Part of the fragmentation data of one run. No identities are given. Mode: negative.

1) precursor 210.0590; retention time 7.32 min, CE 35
52.9172 [1]
61.9872 [3]
63.9612 [16]
64.9691 [16]
68.0495 [1]
68.8795 [1]
91.0415 [1]
92.0494 [8]
93.0335 [1]
141.0006 [71]
146.0964 [3]
156.0117 [60]
156.0560 [2]
182.8098 [1]
183.0670 [6]
210.0591 [100]

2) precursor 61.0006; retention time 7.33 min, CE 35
60.9919 [100]

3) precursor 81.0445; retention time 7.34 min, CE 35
64.0181 [5]
65.0133 [20]
81.0446 [100]

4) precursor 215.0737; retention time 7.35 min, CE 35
61.9871 [1]
65.9571 [11]
66.9649 [22]
75.0055 [1]
75.0542 [1]
90.9323 [1]
92.0494 [3]
93.0527 [3]
93.9759 [1]
94.0367 [1]
138.0386 [3]
139.0419 [2]
142.9964 [4]
143.9998 [6]
144.0082 [5]
147.1000 [9]
148.9611 [2]
149.1156 [14]
153.0911 [1]
158.0073 [2]
159.0109 [3]
171.0194 [1]
172.0026 [1]
192.9515 [1]
215.0737 [100]

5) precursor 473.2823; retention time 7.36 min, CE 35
50.9416 [1]
61.9072 [1]
75.0384 [1]
81.9031 [1]
89.0697 [1]
166.0538 [2]
201.9118 [1]
205.1595 [8]
457.2522 [5]
473.2830 [100]

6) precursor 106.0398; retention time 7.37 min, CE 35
59.9953 [4]
64.0181 [11]
65.0133 [16]
79.0289 [1]
103.9192 [1]
106.0399 [100]

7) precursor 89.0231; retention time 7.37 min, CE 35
71.0127 [3]
87.0077 [3]
89.0232 [100]

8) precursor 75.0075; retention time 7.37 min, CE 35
52.7077 [4]
59.1526 [4]
59.8261 [4]
59.9660 [23]
67.2157 [4]
72.9919 [4]
75.0076 [100]

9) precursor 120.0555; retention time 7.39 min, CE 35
61.9871 [6]
65.0133 [3]
74.9735 [2]
75.0097 [2]
79.0289 [3]
81.0345 [2]
96.0790 [2]
103.9192 [3]
120.0557 [100]

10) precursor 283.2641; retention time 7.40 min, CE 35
71.0128 [1]
73.0283 [1]
98.0236 [1]
107.0605 [1]
108.0807 [2]
147.0919 [1]
149.1076 [10]
156.0687 [1]
159.0920 [4]
160.0758 [1]
161.1077 [1]
162.0918 [1]
165.0661 [1]
165.1025 [1]
171.0922 [2]
177.0662 [2]
177.1027 [1]
189.1028 [46]
193.0978 [2]
195.0772 [4]
206.1057 [2]
207.1136 [4]
221.1294 [2]
222.1553 [1]
224.1165 [2]
239.1402 [1]
265.1198 [3]
283.2645 [100]

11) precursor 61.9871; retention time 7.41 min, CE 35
61.9872 [100]
61.9952 [19]

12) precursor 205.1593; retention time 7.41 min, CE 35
56.9946 [7]
59.9841 [1]
61.9872 [1]
69.0334 [1]
107.0352 [3]
123.9010 [1]
125.8987 [1]
166.0537 [6]
205.1594 [100]

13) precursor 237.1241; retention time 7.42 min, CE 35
61.9872 [1]
96.0990 [1]
114.9368 [1]
150.1280 [1]
151.9064 [1]
152.0015 [1]
193.1339 [6]
203.2343 [1]
210.0783 [2]
220.9382 [3]
237.1244 [100]

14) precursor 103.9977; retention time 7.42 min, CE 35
52.7805 [21]
59.5724 [21]
60.0079 [100]
68.7706 [27]
69.2919 [24]
69.3364 [21]
71.2237 [28]

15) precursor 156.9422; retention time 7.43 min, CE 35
65.0134 [5]
74.9927 [7]
78.9722 [3]
79.9800 [4]
89.0134 [1]
90.9702 [100]
91.0290 [2]
92.0494 [8]
93.0528 [39]
113.0599 [1]
115.0292 [4]
130.0401 [16]
134.9603 [2]
134.9724 [2]
156.9427 [7]

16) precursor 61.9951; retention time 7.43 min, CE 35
61.9872 [100]
61.9952 [18]

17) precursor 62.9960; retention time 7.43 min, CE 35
60.9919 [1]
62.9962 [100]

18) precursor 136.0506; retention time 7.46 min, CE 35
61.9872 [36]
63.9611 [14]
65.0133 [22]
65.9974 [27]
67.0290 [33]
68.8993 [16]
75.0209 [18]
81.0447 [26]
85.8658 [17]
92.9271 [13]
95.0236 [15]
96.0318 [28]
106.0398 [18]
108.0445 [13]
109.0396 [22]
118.0402 [39]
136.0508 [100]

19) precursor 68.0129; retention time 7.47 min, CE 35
50.0024 [33]
65.9973 [3]
68.0130 [100]

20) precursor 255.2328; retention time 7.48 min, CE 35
255.2330 [100]

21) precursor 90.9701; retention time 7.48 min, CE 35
50.0024 [26]
59.9662 [5]
60.9095 [1]
61.9496 [1]
64.0180 [6]
65.0134 [2]
65.9486 [2]
70.0082 [1]
74.9896 [23]
75.9611 [5]
90.9702 [100]

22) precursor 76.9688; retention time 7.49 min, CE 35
59.9661 [4]
59.9841 [8]
76.9689 [100]

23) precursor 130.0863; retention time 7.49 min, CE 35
55.9352 [2]
65.0133 [27]
71.9550 [3]
89.0133 [8]
103.0290 [3]
103.9190 [4]
106.9426 [3]
130.0863 [100]

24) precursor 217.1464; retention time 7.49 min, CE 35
61.9871 [100]
94.9476 [62]
110.0351 [89]
124.8901 [91]

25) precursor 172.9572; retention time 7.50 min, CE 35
65.0133 [4]
67.0290 [2]
72.0442 [2]
76.9688 [4]
81.0445 [2]
90.9702 [17]
91.0290 [3]
94.9794 [3]
105.0446 [2]
106.0396 [1]
119.0240 [3]
127.8589 [1]
131.0356 [1]
131.0816 [2]
132.0558 [9]
132.9835 [2]
134.9722 [2]
146.0351 [3]
146.0715 [2]
154.9466 [100]
155.9461 [2]
172.9572 [39]

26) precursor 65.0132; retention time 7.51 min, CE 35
62.9630 [1]
65.0133 [100]

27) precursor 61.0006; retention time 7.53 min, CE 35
60.9919 [100]

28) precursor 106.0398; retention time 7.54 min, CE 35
54.9211 [1]
56.9463 [1]
59.9953 [5]
61.9106 [1]
64.0181 [11]
65.0133 [16]
103.9192 [2]
106.0399 [100]

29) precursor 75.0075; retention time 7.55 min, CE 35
52.4429 [4]
52.6271 [4]
56.3021 [4]
57.9922 [4]
59.1766 [4]
59.9661 [22]
63.4954 [4]
64.1039 [4]
66.3023 [4]
71.9462 [5]
72.9919 [4]
75.0076 [100]

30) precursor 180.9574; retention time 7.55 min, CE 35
61.9872 [9]
74.9926 [100]
78.9176 [7]
78.9578 [3]
80.9156 [15]
82.0398 [2]
93.0002 [3]
95.9748 [7]
115.0208 [2]
133.0315 [2]
140.9647 [49]
147.8094 [2]
153.9486 [2]
154.0401 [2]
158.9754 [16]
180.9576 [6]

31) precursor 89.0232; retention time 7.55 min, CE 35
71.0127 [2]
85.9152 [1]
87.0076 [2]
89.0232 [100]

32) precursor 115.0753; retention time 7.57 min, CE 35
59.0126 [16]
71.0127 [9]
71.0490 [10]
72.9685 [6]
73.0396 [15]
115.0754 [100]

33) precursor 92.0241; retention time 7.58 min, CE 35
50.0024 [4]
56.0810 [3]
61.0723 [3]
65.0133 [100]
66.0765 [3]
75.9891 [4]
92.0241 [73]

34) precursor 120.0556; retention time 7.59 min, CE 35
61.9872 [9]
65.0133 [4]
65.8887 [3]
65.9081 [3]
65.9282 [2]
65.9973 [3]
79.0289 [4]
94.9919 [2]
103.9191 [6]
117.1502 [3]
120.0557 [100]

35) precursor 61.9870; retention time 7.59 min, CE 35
61.9872 [100]
61.9952 [18]

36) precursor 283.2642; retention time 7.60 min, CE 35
61.9872 [1]
107.0604 [1]
149.1076 [4]
159.0922 [2]
171.0921 [1]
177.0665 [1]
189.1029 [19]
195.0771 [2]
206.1054 [1]
207.1137 [2]
219.0798 [1]
219.0920 [1]
221.1295 [1]
265.1200 [1]
283.2645 [100]

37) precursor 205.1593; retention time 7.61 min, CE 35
56.9946 [7]
59.9841 [1]
61.9872 [2]
79.9563 [1]
123.9012 [1]
125.8989 [1]
161.0604 [1]
166.0538 [6]
189.1282 [1]
205.1595 [100]

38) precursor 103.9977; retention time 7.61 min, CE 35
60.0079 [100]
65.9104 [16]
74.9670 [19]
74.9807 [23]

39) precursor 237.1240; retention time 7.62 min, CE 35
51.9255 [1]
61.9872 [1]
65.0134 [1]
68.9097 [1]
72.0126 [1]
75.0087 [1]
75.0436 [1]
103.0885 [1]
193.1343 [7]
237.1243 [100]

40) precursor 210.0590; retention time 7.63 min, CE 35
61.9871 [4]
63.9613 [13]
64.9691 [14]
79.9562 [2]
86.0234 [1]
91.0413 [1]
92.0493 [9]
93.0333 [4]
98.9793 [1]
103.9190 [1]
127.8962 [1]
141.0007 [77]
142.0401 [1]
146.0967 [2]
156.0117 [63]
156.0559 [3]
170.0590 [1]
183.0671 [8]
210.0591 [100]

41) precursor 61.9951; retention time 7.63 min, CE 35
61.9872 [100]
61.9952 [18]

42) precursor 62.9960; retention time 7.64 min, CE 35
60.9919 [1]
62.9962 [100]

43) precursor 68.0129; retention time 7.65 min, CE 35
50.0025 [35]
59.0608 [1]
59.9463 [1]
61.3538 [1]
61.6001 [1]
65.3147 [1]
65.9974 [3]
68.0130 [100]

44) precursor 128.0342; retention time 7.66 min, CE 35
74.9129 [2]
79.9562 [3]
82.0286 [2]
128.0343 [100]

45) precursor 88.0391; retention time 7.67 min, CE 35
60.8512 [10]
68.8546 [10]
68.9102 [11]
69.3321 [9]
69.4012 [9]
88.0392 [100]

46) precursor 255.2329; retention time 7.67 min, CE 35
222.1462 [1]
255.2330 [100]

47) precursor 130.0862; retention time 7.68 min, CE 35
65.0133 [13]
89.0134 [6]
103.0293 [3]
103.9191 [6]
114.9230 [2]
118.0249 [2]
130.0864 [100]

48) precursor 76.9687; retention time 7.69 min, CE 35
59.9661 [3]
59.9841 [5]
76.9689 [100]

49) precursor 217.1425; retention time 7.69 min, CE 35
61.9872 [100]
176.8801 [80]

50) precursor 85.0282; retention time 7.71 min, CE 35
60.0159 [11]
70.0142 [12]
74.9638 [14]
85.0283 [100]

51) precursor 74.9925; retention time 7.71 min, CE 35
52.5360 [1]
53.5670 [1]
59.9661 [5]
66.1342 [1]
72.9918 [1]
74.9926 [100]

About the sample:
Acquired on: Q Exactive
Time: 6 hours
Setting: Puget Sound seawater, 8 m depth, summer
Treatment: 13C7,15N-labelled homarine
Method: HILIC negative mode DDA
Dose: 90 nM
Material: marine particulate matter on filter
Latitude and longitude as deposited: 48.15 N, 123.01 W
Data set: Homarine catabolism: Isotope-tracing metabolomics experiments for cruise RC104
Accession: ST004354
